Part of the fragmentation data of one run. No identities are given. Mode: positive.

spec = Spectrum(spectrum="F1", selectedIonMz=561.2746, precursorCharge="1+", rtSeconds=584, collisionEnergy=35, peak_mz=np.array([152.1573,288.9216,291.1412,348.1635,374.9846,433.2134,516.2535,518.5638,543.2664,561.2740]), RelativeIntensity=np.array([1,2,4,5,2,4,4,1,2,100]))

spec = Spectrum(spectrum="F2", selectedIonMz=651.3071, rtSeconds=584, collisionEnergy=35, peak_mz=np.array([122.9258,296.1237,331.3268,644.8748]), RelativeIntensity=np.array([56,100,62,71]))

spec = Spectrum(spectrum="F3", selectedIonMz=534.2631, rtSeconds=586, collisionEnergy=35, peak_mz=np.array([72.9368,92.9002,133.0852,164.1685,229.8005,256.9370,427.9312,484.4339,534.2631]), RelativeIntensity=np.array([3,3,3,3,4,3,3,4,100]))

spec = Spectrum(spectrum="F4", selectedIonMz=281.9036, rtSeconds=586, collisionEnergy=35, peak_mz=np.array([73.9698,90.0137,90.9761,175.0886,192.1780]), RelativeIntensity=np.array([31,38,100,41,40]))

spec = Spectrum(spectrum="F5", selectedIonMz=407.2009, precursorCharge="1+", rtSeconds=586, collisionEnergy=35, peak_mz=np.array([79.0752,130.9409,208.1049,211.1904,265.1252,279.8495,340.6668,362.1789,389.1909,407.2004]), RelativeIntensity=np.array([1,1,2,1,3,1,1,3,3,100]))

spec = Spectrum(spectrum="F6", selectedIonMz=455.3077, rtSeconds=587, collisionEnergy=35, peak_mz=np.array([70.0647,99.1280,127.0858,150.1530,289.8484,295.8996,309.9880,315.6928,348.8948,455.3081]), RelativeIntensity=np.array([23,7,21,8,7,7,7,7,7,100]))

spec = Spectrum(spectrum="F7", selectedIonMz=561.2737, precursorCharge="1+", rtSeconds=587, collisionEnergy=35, peak_mz=np.array([88.0177,171.8942,181.8156,216.9157,291.1421,348.1637,394.4777,433.2102,516.2535,561.2744]), RelativeIntensity=np.array([2,2,2,2,3,2,2,4,3,100]))

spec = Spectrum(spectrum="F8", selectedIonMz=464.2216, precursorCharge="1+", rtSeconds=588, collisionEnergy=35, peak_mz=np.array([86.0597,89.0593,122.0670,266.8195,296.3564,336.1647,348.1643,360.0933,362.1777,464.2219]), RelativeIntensity=np.array([5,8,3,3,4,4,4,4,4,100]))

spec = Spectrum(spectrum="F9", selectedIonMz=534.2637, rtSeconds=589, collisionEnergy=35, peak_mz=np.array([82.0160,89.0593,112.9464,119.8760,151.8472,358.7425,435.1950,516.2548,534.2632]), RelativeIntensity=np.array([3,6,3,3,3,3,5,5,100]))

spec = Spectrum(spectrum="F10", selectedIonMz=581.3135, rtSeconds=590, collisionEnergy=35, peak_mz=np.array([91.0251,155.0808,183.0751,243.1444,278.6922,295.9038,315.9233,381.3281,440.4207,581.3139]), RelativeIntensity=np.array([5,7,8,6,6,5,7,6,6,100]))

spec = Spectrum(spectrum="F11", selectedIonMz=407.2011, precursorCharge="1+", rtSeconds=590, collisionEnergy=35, peak_mz=np.array([146.1835,187.0449,296.0817,407.2009]), RelativeIntensity=np.array([8,10,7,100]))

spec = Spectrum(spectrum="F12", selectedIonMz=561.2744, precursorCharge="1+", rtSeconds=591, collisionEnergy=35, peak_mz=np.array([156.8954,161.0674,237.1406,239.9485,284.2349,339.7950,561.2742]), RelativeIntensity=np.array([8,7,8,7,8,7,100]))

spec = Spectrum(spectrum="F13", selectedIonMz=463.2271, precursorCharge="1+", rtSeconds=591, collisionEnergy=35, peak_mz=np.array([193.8495,215.2365,276.8973,356.2202,362.1859]), RelativeIntensity=np.array([82,100,80,92,99]))

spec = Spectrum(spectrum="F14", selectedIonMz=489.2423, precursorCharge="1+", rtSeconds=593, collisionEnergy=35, peak_mz=np.array([86.0594,95.0110,158.9911,264.1308,274.2590,361.1834,390.1743,489.2418]), RelativeIntensity=np.array([1,1,1,2,1,6,17,100]))

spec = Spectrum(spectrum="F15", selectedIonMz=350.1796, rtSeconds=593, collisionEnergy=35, peak_mz=np.array([90.9761,92.0797,104.9990,143.1692,145.9428,169.8398,187.2399,313.7757,350.1801]), RelativeIntensity=np.array([36,9,10,8,9,9,8,10,100]))

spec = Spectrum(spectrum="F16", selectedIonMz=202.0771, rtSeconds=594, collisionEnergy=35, peak_mz=np.array([52.0778,70.0472,71.9660,84.0804,90.9191,102.0908,202.0770]), RelativeIntensity=np.array([3,3,3,6,3,4,100]))

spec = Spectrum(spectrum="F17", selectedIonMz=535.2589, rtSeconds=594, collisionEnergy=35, peak_mz=np.array([89.0593,130.9772,177.1113,204.9922,265.1253,322.1478,336.1631,412.9753,490.2375,535.2576]), RelativeIntensity=np.array([2,2,2,2,3,2,4,2,4,100]))

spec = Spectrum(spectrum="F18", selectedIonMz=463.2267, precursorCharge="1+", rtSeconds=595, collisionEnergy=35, peak_mz=np.array([117.0342,163.0431,189.9641,251.1104,266.7968,336.1616,352.4231,419.1993,439.1231,446.2151]), RelativeIntensity=np.array([42,45,45,49,54,46,47,100,43,58]))

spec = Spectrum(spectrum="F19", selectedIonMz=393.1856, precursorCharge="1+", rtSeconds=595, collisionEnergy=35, peak_mz=np.array([67.8810,70.0787,83.9605,86.0595,117.0906,189.0866,235.7795,265.1257,359.0746,393.1855]), RelativeIntensity=np.array([3,3,4,4,3,9,3,4,3,100]))

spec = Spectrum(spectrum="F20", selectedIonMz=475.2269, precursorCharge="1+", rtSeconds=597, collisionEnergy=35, peak_mz=np.array([115.1512,127.9264,208.1041,250.1141,275.1108,365.9717,378.1754,430.2040,443.8938,475.2264]), RelativeIntensity=np.array([2,2,2,2,3,2,4,5,2,100]))

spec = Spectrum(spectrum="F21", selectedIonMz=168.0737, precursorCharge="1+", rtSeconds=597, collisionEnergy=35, peak_mz=np.array([56.3132,68.4847,84.9593,86.6240,93.3363,105.3598,114.8860,168.0737]), RelativeIntensity=np.array([10,10,21,10,9,10,9,100]))

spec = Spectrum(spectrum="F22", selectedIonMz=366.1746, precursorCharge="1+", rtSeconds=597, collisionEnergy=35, peak_mz=np.array([132.8893,273.3190,322.1471,366.1745]), RelativeIntensity=np.array([5,5,5,100]))

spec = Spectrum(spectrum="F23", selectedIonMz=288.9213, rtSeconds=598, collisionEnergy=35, peak_mz=np.array([57.0696,90.9762,171.1374,191.0698]), RelativeIntensity=np.array([43,100,65,19]))

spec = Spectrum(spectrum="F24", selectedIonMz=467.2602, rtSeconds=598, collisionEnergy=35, peak_mz=np.array([70.0648,70.0764,215.9329,220.8337,293.1180,467.2601]), RelativeIntensity=np.array([100,28,35,33,34,35]))

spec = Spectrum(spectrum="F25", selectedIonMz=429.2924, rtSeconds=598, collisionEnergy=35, peak_mz=np.array([70.0647,71.0250,101.0704,115.1346,116.9017,129.0650,131.0809,135.0915,402.4691,429.2922]), RelativeIntensity=np.array([14,8,14,8,8,12,12,8,9,100]))

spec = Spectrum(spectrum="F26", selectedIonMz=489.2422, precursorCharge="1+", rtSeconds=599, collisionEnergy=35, peak_mz=np.array([73.0112,98.7036,154.7438,173.4581,173.4677,489.2421]), RelativeIntensity=np.array([12,10,10,79,22,100]))

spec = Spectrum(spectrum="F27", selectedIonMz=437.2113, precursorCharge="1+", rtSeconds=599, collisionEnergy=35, peak_mz=np.array([125.1437,279.1399,335.7146,385.6601,437.2109]), RelativeIntensity=np.array([5,6,6,6,100]))

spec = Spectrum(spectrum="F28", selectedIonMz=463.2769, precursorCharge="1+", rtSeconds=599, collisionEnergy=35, peak_mz=np.array([70.0648,101.0705,112.0865,115.0861,208.8909,268.1394,285.1669,318.1908,428.2401,463.2767]), RelativeIntensity=np.array([10,13,10,8,7,8,10,9,7,100]))

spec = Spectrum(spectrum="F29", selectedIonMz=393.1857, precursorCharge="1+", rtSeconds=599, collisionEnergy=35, peak_mz=np.array([76.0762,90.9762,172.1605,194.0891,251.1107,265.1263,375.1753,393.1856]), RelativeIntensity=np.array([2,3,2,5,5,5,3,100]))

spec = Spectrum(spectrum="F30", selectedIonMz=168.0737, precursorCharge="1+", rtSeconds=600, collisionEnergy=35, peak_mz=np.array([79.0389,84.9593,87.9209,136.8590,168.0739]), RelativeIntensity=np.array([33,74,29,41,100]))

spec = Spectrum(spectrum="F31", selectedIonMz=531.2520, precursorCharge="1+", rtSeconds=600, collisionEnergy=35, peak_mz=np.array([82.8748,127.0248,361.1843,411.0817,432.1851,531.2520]), RelativeIntensity=np.array([3,2,4,2,9,100]))

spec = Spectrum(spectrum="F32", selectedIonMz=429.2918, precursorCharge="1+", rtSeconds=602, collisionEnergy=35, peak_mz=np.array([68.0211,70.0646,78.1062,82.8688,201.0395,230.7352,257.0489,429.2924]), RelativeIntensity=np.array([18,29,19,21,21,20,22,100]))

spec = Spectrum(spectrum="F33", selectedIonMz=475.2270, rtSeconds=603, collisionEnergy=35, peak_mz=np.array([72.1067,180.0608,234.8904,368.7316,475.2267]), RelativeIntensity=np.array([7,6,7,7,100]))

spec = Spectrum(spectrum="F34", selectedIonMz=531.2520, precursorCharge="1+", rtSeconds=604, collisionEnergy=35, peak_mz=np.array([109.0149,109.9163,110.9203,135.9651,228.9021,356.3972,361.1839,407.2311,432.1836,531.2516]), RelativeIntensity=np.array([2,2,2,3,2,3,4,3,10,100]))

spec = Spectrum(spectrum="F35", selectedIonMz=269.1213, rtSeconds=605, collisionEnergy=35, peak_mz=np.array([85.9950,98.9850,105.9468,110.0708,133.9213,139.1622,225.0954,269.1212]), RelativeIntensity=np.array([10,11,15,15,12,12,17,100]))

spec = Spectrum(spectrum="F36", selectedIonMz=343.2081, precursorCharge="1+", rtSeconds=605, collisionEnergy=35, peak_mz=np.array([65.9741,70.0648,282.2512,321.0005,343.2082]), RelativeIntensity=np.array([15,86,16,16,100]))

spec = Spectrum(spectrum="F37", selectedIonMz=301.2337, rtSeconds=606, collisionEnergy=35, peak_mz=np.array([171.1231,173.4632,226.1176,233.5754,242.1850,244.1283,253.1650,270.1913,284.2065,301.2335]), RelativeIntensity=np.array([3,3,15,2,2,5,8,5,4,100]))

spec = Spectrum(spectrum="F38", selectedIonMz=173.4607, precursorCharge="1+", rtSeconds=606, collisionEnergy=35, peak_mz=np.array([78.1495,78.7389,78.7417,80.0093,84.9940,85.1768,92.3765,105.7445,171.4625,173.4576]), RelativeIntensity=np.array([47,46,52,51,46,48,56,54,48,100]))

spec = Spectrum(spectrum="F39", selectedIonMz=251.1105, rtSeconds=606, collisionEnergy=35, peak_mz=np.array([59.0489,98.9837,115.0144,149.9329,251.1108]), RelativeIntensity=np.array([83,45,13,12,100]))

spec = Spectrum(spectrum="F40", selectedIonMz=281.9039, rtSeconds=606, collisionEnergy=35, peak_mz=np.array([59.9385,63.0577,90.9763,167.0889,204.7959,242.1118]), RelativeIntensity=np.array([60,57,100,57,59,61]))

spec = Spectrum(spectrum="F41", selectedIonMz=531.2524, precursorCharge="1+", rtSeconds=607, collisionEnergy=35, peak_mz=np.array([165.2161,244.8940,287.2819,306.8439,326.7090,328.3027,335.8185,344.2998,404.0663,531.2517]), RelativeIntensity=np.array([9,8,7,8,10,8,7,8,8,100]))

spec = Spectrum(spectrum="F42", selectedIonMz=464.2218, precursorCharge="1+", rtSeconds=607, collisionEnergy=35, peak_mz=np.array([89.0592,147.9774,265.1264,322.1479,325.3426,347.8369,360.7539,362.1789,419.2020,464.2216]), RelativeIntensity=np.array([4,3,7,5,3,3,3,5,4,100]))

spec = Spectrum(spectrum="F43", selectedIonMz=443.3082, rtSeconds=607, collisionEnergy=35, peak_mz=np.array([70.0648,72.0803,90.9763,117.0905,131.1175,169.1074,185.8109,345.0959,426.2818,443.3081]), RelativeIntensity=np.array([11,10,12,9,8,8,7,8,15,100]))

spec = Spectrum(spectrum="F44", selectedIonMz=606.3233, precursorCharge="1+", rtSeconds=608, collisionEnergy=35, peak_mz=np.array([171.0754,212.1461,227.8778,242.1493,251.9844,339.2015,358.8701,477.7467,537.8779,606.3204]), RelativeIntensity=np.array([9,6,6,16,6,19,6,6,6,100]))

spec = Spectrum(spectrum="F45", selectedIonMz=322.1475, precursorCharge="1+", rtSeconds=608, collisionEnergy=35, peak_mz=np.array([60.0061,83.0406,83.1092,174.0025,322.1476]), RelativeIntensity=np.array([4,5,5,4,100]))

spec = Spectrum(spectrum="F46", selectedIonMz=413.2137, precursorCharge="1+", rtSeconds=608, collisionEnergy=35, peak_mz=np.array([68.0632,70.0647,79.0718,98.9898,132.1555,163.1337,164.9583,243.1440,389.7402]), RelativeIntensity=np.array([45,100,49,55,56,50,54,58,60]))

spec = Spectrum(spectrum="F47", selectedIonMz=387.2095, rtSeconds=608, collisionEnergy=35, peak_mz=np.array([68.0732,70.0647,86.9093,104.9159,112.0866,192.0614,203.9387,382.7272,387.2097]), RelativeIntensity=np.array([12,27,11,12,15,13,14,12,100]))

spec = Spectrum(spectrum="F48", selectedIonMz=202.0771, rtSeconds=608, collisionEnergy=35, peak_mz=np.array([86.0595,109.9659,131.0811,202.0770]), RelativeIntensity=np.array([7,4,5,100]))

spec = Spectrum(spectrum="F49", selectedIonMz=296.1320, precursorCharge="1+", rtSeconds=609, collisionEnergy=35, peak_mz=np.array([59.9530,92.9680,168.2071,232.7539,264.3079,296.1319]), RelativeIntensity=np.array([3,4,4,3,4,100]))

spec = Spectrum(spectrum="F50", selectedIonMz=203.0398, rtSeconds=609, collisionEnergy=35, peak_mz=np.array([62.9814,69.0422,88.9111,120.0027,133.0488,151.9654,185.0291,203.0396]), RelativeIntensity=np.array([30,8,9,15,9,9,12,100]))

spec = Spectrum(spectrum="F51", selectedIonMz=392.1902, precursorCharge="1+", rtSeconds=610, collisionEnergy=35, peak_mz=np.array([115.0149,132.0479,180.9075,188.0180,207.1094,236.7753,237.9737,316.1606,377.0331,392.1899]), RelativeIntensity=np.array([2,2,2,2,4,2,3,2,3,100]))

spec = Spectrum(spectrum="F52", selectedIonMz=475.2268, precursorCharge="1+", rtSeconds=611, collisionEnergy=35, peak_mz=np.array([181.0573,198.2463,203.0392,250.1154,307.1363,378.1737,428.0310,434.7651,457.2147,475.2262]), RelativeIntensity=np.array([2,2,6,5,5,4,2,2,3,100]))

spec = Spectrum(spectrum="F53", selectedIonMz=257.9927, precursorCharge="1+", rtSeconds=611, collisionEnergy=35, peak_mz=np.array([95.0598,96.0677,97.0754,110.8820,156.9814,167.9975,187.0008]), RelativeIntensity=np.array([71,92,100,28,44,30,30]))

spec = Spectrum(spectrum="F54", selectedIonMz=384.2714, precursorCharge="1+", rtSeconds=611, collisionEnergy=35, peak_mz=np.array([62.9333,70.0647,101.0033,115.0862,117.0905,129.1017,211.1546,228.7357,367.2452,384.2710]), RelativeIntensity=np.array([18,53,18,27,31,27,41,22,28,100]))

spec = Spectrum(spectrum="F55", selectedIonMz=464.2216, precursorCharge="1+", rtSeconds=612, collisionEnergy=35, peak_mz=np.array([89.0592,119.0690,175.1076,179.8922,184.0898,257.0831,291.1414,367.1726,464.2219]), RelativeIntensity=np.array([8,4,4,3,4,3,5,4,100]))

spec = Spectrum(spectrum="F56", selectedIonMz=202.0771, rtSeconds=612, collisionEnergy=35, peak_mz=np.array([86.0596,131.0809,165.0974,202.0769]), RelativeIntensity=np.array([14,13,3,100]))

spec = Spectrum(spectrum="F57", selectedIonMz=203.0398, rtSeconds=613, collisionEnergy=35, peak_mz=np.array([57.9362,62.9814,120.0027,203.0396]), RelativeIntensity=np.array([11,31,27,100]))

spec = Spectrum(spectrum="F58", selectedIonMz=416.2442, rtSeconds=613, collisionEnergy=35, peak_mz=np.array([70.0648,74.0557,98.8829,158.8589,211.1537,416.2438]), RelativeIntensity=np.array([29,10,11,15,20,100]))

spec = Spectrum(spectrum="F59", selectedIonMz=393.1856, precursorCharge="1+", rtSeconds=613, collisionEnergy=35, peak_mz=np.array([105.9455,194.0890,232.1932,237.0247,273.0813,300.0927,345.9854,348.1623,380.2754,393.1845]), RelativeIntensity=np.array([3,3,3,3,3,3,3,7,4,100]))

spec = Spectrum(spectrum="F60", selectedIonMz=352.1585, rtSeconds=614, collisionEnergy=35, peak_mz=np.array([92.8837,110.9500,214.1231,220.2220,247.2671,252.1536,255.1576,265.1257,322.1486,352.1583]), RelativeIntensity=np.array([6,6,7,6,6,7,6,19,9,100]))

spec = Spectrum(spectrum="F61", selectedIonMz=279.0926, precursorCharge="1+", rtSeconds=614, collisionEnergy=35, peak_mz=np.array([57.9202,59.9681,148.0100,158.8420,251.1114,263.1124]), RelativeIntensity=np.array([81,69,72,73,100,88]))

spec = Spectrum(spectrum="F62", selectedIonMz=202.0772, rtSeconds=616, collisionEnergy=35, peak_mz=np.array([76.0045,102.0907,111.1163,136.0481,183.9931,199.1943,202.0770]), RelativeIntensity=np.array([4,4,3,3,3,3,100]))

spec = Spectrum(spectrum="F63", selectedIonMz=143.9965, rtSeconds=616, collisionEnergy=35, peak_mz=np.array([51.1469,53.4093,98.0962,98.4186,105.1230]), RelativeIntensity=np.array([47,70,100,51,54]))

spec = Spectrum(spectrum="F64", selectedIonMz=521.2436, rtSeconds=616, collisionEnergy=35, peak_mz=np.array([77.9581,79.0860,89.0593,89.9368,187.1599,207.7777,261.7993,419.1999,521.2441]), RelativeIntensity=np.array([5,5,6,5,4,5,5,6,100]))

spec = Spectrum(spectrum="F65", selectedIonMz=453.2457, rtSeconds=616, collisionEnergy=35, peak_mz=np.array([70.0649,116.8859,167.9266,173.8266,303.3734,312.8263,329.3753,364.9180]), RelativeIntensity=np.array([100,48,44,52,48,52,46,53]))

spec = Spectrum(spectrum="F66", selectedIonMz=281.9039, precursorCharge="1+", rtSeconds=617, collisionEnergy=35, peak_mz=np.array([73.0277,78.0932,90.9762,148.8791,181.2339,218.8833,272.0272]), RelativeIntensity=np.array([31,33,100,38,34,30,31]))

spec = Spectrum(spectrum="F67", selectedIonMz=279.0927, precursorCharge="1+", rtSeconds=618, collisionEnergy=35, peak_mz=np.array([67.0095,87.9858,194.0893,266.2870]), RelativeIntensity=np.array([41,43,100,48]))

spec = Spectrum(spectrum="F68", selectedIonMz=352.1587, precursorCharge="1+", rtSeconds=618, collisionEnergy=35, peak_mz=np.array([67.0628,134.8187,284.0657,352.1587]), RelativeIntensity=np.array([15,16,17,100]))

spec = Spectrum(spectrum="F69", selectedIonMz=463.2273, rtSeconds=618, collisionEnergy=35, peak_mz=np.array([74.0740,83.9515,265.1620,322.1822,335.1313,463.2263]), RelativeIntensity=np.array([2,3,4,3,6,100]))

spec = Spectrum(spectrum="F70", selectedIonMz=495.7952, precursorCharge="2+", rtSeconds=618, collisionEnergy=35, peak_mz=np.array([127.0860,169.1329,173.4580,431.1991,432.2038,495.7929,609.3819,666.4038,737.4434,969.5765]), RelativeIntensity=np.array([25,44,100,68,24,39,37,59,27,27]))

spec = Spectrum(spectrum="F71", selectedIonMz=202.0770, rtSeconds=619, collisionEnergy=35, peak_mz=np.array([166.0144,171.9370,186.8818,202.0770]), RelativeIntensity=np.array([3,4,3,100]))

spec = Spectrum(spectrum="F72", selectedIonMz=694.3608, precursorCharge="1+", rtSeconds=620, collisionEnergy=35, peak_mz=np.array([127.0854,254.1595,270.3206,296.1231,311.1809,367.1604,553.7227,694.3604]), RelativeIntensity=np.array([3,5,3,10,3,6,3,100]))

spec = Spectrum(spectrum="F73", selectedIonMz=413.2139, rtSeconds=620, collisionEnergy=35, peak_mz=np.array([70.0648,115.0861,127.0860,155.0811,172.1073,207.9906,221.8105,332.9012,395.2561,413.2141]), RelativeIntensity=np.array([98,35,55,67,49,32,31,31,41,100]))

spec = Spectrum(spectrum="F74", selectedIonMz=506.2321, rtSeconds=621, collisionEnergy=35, peak_mz=np.array([83.9568,89.0591,271.1502,277.3299,357.1837,362.1789,404.8673,467.3018,476.2212,506.2321]), RelativeIntensity=np.array([4,6,4,4,4,5,4,4,11,100]))

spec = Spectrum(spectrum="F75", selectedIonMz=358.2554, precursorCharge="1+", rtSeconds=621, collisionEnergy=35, peak_mz=np.array([70.0647,119.9343,133.8611,211.1544,236.1713,271.9356,274.7179,290.7988,301.8094,358.2553]), RelativeIntensity=np.array([52,13,14,18,14,13,12,13,13,100]))

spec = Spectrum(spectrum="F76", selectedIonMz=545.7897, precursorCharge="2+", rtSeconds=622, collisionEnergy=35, peak_mz=np.array([173.4547,173.4651,188.8713,247.3992,283.3777,340.0459,361.1841,444.8441,447.1950,452.1288]), RelativeIntensity=np.array([60,62,16,18,16,16,26,15,100,17]))

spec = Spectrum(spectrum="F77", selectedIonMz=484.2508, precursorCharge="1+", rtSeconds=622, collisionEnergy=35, peak_mz=np.array([70.0647,98.0583,183.8089,194.9304,229.2113,302.3545,311.1219,370.1712,449.3342,484.2578]), RelativeIntensity=np.array([81,12,15,14,13,14,13,31,13,100]))

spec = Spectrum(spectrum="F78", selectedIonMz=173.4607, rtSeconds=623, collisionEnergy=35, peak_mz=np.array([52.6597,62.9794,64.0623,74.9421,89.2169,103.6532,104.3090,138.5103,142.6796,173.4645]), RelativeIntensity=np.array([22,24,17,16,21,22,25,18,20,100]))

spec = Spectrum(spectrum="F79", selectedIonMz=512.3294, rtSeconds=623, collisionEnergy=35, peak_mz=np.array([70.0648,145.1070,155.0812,279.0161,313.2974,470.4863,512.3293]), RelativeIntensity=np.array([18,8,9,8,8,8,100]))

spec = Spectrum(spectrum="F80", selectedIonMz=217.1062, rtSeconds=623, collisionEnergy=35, peak_mz=np.array([80.9475,111.0438,155.0696,164.0795,217.1048]), RelativeIntensity=np.array([60,46,64,35,100]))

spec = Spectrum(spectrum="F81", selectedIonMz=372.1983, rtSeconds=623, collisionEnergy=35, peak_mz=np.array([64.9467,70.0647,89.0592,129.9533,134.1797,150.8477,214.9151,372.1982]), RelativeIntensity=np.array([21,37,22,25,23,21,24,100]))

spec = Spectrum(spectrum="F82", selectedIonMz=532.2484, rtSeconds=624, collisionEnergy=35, peak_mz=np.array([110.9001,139.1021,190.1100,307.1370,332.3218,334.4157,419.6973,423.2473,495.6740,532.2475]), RelativeIntensity=np.array([2,2,2,6,3,3,2,3,3,100]))

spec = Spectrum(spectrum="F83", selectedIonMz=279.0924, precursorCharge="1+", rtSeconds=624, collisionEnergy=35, peak_mz=np.array([70.0648,93.0782,106.0786,173.9235,176.1574,194.8549,238.8650,272.7957]), RelativeIntensity=np.array([97,100,85,92,95,83,90,89]))

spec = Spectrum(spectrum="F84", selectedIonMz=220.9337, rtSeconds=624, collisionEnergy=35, peak_mz=np.array([58.0371,90.9762,123.8532,129.9989,170.1064,201.0986]), RelativeIntensity=np.array([37,100,40,33,32,39]))

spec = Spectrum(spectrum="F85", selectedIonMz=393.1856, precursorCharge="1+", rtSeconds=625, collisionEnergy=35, peak_mz=np.array([148.0011,257.2009,265.1262,279.2114,348.1634,393.1852]), RelativeIntensity=np.array([5,5,7,6,9,100]))

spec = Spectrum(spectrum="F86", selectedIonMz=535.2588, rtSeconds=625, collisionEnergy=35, peak_mz=np.array([73.1071,89.0593,210.0399,240.8057,336.1644,362.1793,403.3188,437.1652,464.2212,535.2586]), RelativeIntensity=np.array([5,12,4,4,7,10,4,4,5,100]))

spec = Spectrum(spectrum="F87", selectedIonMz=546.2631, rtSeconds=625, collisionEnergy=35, peak_mz=np.array([182.0916,361.1831,447.1951,528.2501,546.2628]), RelativeIntensity=np.array([2,4,15,2,100]))

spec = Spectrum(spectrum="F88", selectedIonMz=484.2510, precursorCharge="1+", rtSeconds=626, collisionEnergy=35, peak_mz=np.array([70.0647,89.0592,95.0036,141.1014,188.1021,226.1174,296.1631,296.1817,297.1545,484.2530]), RelativeIntensity=np.array([77,23,20,26,73,56,27,26,81,100]))

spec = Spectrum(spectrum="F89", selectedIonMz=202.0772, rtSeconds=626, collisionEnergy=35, peak_mz=np.array([83.0428,83.9782,97.0241,102.0909,147.1724,199.1549,202.0770]), RelativeIntensity=np.array([3,3,3,5,4,4,100]))

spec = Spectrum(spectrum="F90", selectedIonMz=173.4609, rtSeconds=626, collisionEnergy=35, peak_mz=np.array([50.8820,50.8891,55.4715,58.5966,69.3427,69.7361,72.7492,101.0826,153.6022,173.4632]), RelativeIntensity=np.array([35,33,35,35,37,36,32,32,35,100]))

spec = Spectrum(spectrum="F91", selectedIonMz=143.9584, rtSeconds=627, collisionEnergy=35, peak_mz=np.array([65.9318,84.0804,98.0960]), RelativeIntensity=np.array([49,100,95]))

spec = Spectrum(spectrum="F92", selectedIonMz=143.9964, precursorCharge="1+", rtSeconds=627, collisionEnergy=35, peak_mz=np.array([63.0140,81.9830,84.0804,98.0961,116.9713]), RelativeIntensity=np.array([40,42,100,89,68]))

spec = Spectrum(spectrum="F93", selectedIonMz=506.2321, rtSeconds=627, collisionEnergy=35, peak_mz=np.array([89.0593,127.0865,131.0581,142.8973,166.0572,320.3167,402.0116,506.2325]), RelativeIntensity=np.array([9,8,7,7,8,11,8,100]))

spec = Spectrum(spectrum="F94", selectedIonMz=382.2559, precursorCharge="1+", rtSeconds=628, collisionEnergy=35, peak_mz=np.array([70.0333,70.0649,115.0748,129.1016,139.1398,201.9944,286.3456,312.6918,335.8618,382.2560]), RelativeIntensity=np.array([9,21,15,22,11,9,9,9,12,100]))

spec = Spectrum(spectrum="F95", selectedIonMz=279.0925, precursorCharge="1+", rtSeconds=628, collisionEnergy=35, peak_mz=np.array([56.0115,57.0001,65.9344,245.2979,249.2984]), RelativeIntensity=np.array([90,100,85,81,94]))

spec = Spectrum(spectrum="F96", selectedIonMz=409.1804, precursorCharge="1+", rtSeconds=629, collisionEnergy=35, peak_mz=np.array([90.9223,104.9484,211.2168,311.7648,409.1800]), RelativeIntensity=np.array([14,15,13,13,100]))

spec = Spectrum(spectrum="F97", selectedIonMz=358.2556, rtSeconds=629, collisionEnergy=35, peak_mz=np.array([72.0804,106.9212,108.9449,114.1020,358.2555]), RelativeIntensity=np.array([25,7,7,15,100]))

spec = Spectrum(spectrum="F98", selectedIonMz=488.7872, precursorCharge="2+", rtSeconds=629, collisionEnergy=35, peak_mz=np.array([156.7403,169.1328,173.4568,215.0858,242.1730,259.0846,264.8368,488.7863,780.4450,781.4454]), RelativeIntensity=np.array([27,100,64,27,30,30,30,92,85,52]))

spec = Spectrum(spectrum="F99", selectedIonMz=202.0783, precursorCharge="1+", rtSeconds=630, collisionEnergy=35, peak_mz=np.array([75.0986,98.1090,159.0992,186.9719,202.0769]), RelativeIntensity=np.array([3,3,3,3,100]))

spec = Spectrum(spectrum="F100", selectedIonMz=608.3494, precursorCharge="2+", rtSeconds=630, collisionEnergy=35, peak_mz=np.array([133.0854,173.4625,177.1117,226.1180,325.3956,591.3564,608.3494,711.7153,834.4893,1108.0264]), RelativeIntensity=np.array([29,100,23,17,13,56,90,15,17,13]))

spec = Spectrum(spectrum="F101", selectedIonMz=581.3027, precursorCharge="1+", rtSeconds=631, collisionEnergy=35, peak_mz=np.array([89.0593,92.8752,127.0859,142.8829,186.0865,228.1333,339.2011,343.8686,396.2222,581.3019]), RelativeIntensity=np.array([27,26,33,26,29,41,70,25,27,100]))

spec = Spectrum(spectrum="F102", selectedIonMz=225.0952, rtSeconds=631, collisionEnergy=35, peak_mz=np.array([62.9037,71.9591,153.8043,225.0950]), RelativeIntensity=np.array([46,51,48,100]))

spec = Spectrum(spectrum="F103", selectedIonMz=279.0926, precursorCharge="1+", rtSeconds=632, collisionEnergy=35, peak_mz=np.array([56.0596,70.0749,81.8905,93.1037,107.0854,115.8606,165.0404,252.7642]), RelativeIntensity=np.array([89,86,83,76,100,82,77,98]))

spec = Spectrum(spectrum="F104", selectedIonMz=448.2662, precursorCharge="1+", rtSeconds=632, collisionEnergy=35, peak_mz=np.array([70.0648,88.0753,145.9483,169.1073,186.8651,197.1026,355.1439,435.3728,448.2664]), RelativeIntensity=np.array([30,28,14,30,12,20,14,13,100]))

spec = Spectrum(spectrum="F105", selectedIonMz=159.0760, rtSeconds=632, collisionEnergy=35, peak_mz=np.array([72.0442,83.0600,84.0438,113.0704,159.0757]), RelativeIntensity=np.array([43,58,18,89,100]))

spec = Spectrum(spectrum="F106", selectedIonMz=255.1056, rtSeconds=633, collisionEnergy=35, peak_mz=np.array([62.5398,74.7158,80.3489,108.6792,111.6913,148.5950,151.9260,173.4547,173.4640,255.1059]), RelativeIntensity=np.array([21,17,18,19,17,22,19,51,100,40]))

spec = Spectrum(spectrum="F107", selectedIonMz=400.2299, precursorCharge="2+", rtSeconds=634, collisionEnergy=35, peak_mz=np.array([122.8308,137.5995,173.4615,182.1452,211.4394,326.1813,381.0387,400.2300,464.8520,614.4293]), RelativeIntensity=np.array([6,6,48,6,7,9,9,100,8,8]))

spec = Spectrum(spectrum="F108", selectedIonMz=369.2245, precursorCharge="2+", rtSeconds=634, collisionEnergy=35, peak_mz=np.array([147.3380,147.3477,147.3567,147.3671,147.3758,166.6854,173.4576,204.5303,269.5118,541.3215]), RelativeIntensity=np.array([46,53,89,69,70,46,100,46,47,53]))

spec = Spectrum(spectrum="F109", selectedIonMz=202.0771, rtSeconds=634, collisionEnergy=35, peak_mz=np.array([57.0517,127.0870,202.0771]), RelativeIntensity=np.array([3,3,100]))

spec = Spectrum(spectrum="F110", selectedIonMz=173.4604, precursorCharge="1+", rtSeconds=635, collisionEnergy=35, peak_mz=np.array([51.4947,56.2578,63.8268,68.8796,97.1550,108.3732,126.0254,156.8816,173.4630]), RelativeIntensity=np.array([20,16,20,17,17,19,17,19,100]))

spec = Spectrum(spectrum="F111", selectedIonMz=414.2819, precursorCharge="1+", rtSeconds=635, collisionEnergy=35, peak_mz=np.array([70.0647,88.0753,100.0051,155.0813,169.1078,197.1027,271.1528,282.1914,397.2546,414.2815]), RelativeIntensity=np.array([21,10,8,8,25,14,13,10,9,100]))

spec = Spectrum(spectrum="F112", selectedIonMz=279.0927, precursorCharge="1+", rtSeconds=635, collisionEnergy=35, peak_mz=np.array([85.3527,92.2379,109.8409,112.4068,136.1195,136.3555,150.5396,173.4576,258.0756,259.6423]), RelativeIntensity=np.array([43,46,44,45,43,46,45,100,56,46]))

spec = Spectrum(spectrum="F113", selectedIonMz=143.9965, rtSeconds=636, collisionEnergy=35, peak_mz=np.array([93.1201,98.0959,98.9611,116.9713]), RelativeIntensity=np.array([54,100,66,87]))

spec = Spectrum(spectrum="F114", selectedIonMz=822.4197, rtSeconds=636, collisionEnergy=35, peak_mz=np.array([211.1211,248.2277,319.0909,333.7250,460.7399,476.9338,508.5563,548.4209,730.2452,822.4178]), RelativeIntensity=np.array([6,6,7,7,7,7,6,8,6,100]))

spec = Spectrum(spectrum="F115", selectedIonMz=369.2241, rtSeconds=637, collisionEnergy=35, peak_mz=np.array([70.0648,72.0805,113.1153,241.0426]), RelativeIntensity=np.array([100,81,33,39]))

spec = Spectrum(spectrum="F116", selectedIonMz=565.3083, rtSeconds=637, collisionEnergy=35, peak_mz=np.array([114.0872,120.0801,190.1806,200.9409,232.2822,565.3152]), RelativeIntensity=np.array([71,84,71,77,77,100]))

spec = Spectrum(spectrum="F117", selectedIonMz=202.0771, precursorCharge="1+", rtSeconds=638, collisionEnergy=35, peak_mz=np.array([52.8969,102.0910,138.8493,202.0771]), RelativeIntensity=np.array([5,5,4,100]))

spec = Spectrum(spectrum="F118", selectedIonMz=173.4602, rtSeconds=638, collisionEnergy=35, peak_mz=np.array([64.4279,88.9447,139.5887,173.4601]), RelativeIntensity=np.array([17,19,19,100]))

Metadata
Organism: Homo sapiens
Mass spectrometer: Obitrap ID-X Tribrid
Sample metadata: material: tibial bone; decomposition stage: Skeletonised; method: HILIC, positive ESI, metabolomics; clinical group: deceased body donor; time: 834 days post-mortem
Project: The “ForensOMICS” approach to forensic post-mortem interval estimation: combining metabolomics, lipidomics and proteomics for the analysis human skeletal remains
